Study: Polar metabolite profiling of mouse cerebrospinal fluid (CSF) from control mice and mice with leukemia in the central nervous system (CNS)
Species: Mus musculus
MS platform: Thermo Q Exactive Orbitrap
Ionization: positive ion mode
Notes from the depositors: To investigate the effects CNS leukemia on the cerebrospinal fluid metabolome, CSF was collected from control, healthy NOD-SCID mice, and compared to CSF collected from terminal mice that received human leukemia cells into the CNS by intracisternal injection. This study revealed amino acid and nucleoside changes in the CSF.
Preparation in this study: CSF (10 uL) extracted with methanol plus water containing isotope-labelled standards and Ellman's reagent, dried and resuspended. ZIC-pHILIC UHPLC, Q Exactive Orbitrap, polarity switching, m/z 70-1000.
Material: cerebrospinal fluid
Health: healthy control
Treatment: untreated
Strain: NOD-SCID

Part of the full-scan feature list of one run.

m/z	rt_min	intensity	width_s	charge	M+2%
925.269	1.66	4.1e5	10	1	35
924.267	1.66	4.0e5	13	-	-
223.487	1.66	2.7e5	8	-	-
593.404	1.66	2.1e5	6	-	-
489.356	1.69	2.5e6	8	1	-
554.174	1.69	1.6e6	10	1	32
776.230	1.69	1.3e6	13	1	50
371.100	1.69	1.3e6	10	1	16
533.382	1.69	1.3e6	10	-	-
322.193	1.69	1.1e6	13	2	-
463.129	1.69	6.6e5	10	1	-
297.082	1.69	5.9e5	10	-	-
223.063	1.69	5.9e5	11	-	-
389.111	1.69	5.4e5	6	-	-
445.119	1.69	4.9e5	8	-	-
480.156	1.69	4.7e5	10	-	-
582.206	1.69	4.6e5	8	-	-
441.769	1.69	4.5e5	11	1	-
508.187	1.69	3.6e5	8	-	-
656.225	1.69	3.5e5	6	-	-
391.761	1.69	3.4e5	10	-	-
592.371	1.69	3.2e5	8	-	-
556.440	1.69	3.2e5	11	-	-
561.413	1.69	3.0e5	6	-	-
190.071	1.69	2.7e5	6	-	-
657.225	1.69	2.5e5	6	-	-
577.408	1.69	2.3e5	8	-	-
571.391	1.69	2.2e5	8	-	-
517.388	1.69	2.0e5	6	-	-
444.309	1.72	1.7e6	13	1	-
408.367	1.72	1.5e6	13	1	-
364.341	1.72	1.4e6	11	-	-
488.323	1.72	9.6e5	10	1	-
452.393	1.72	7.2e5	14	1	-
445.330	1.72	6.4e5	6	-	-
532.350	1.72	5.4e5	11	-	-
466.280	1.72	4.5e5	10	-	-
699.404	1.72	4.3e5	14	-	-
193.138	1.72	3.6e5	10	-	-
874.534	1.72	2.8e5	11	-	-
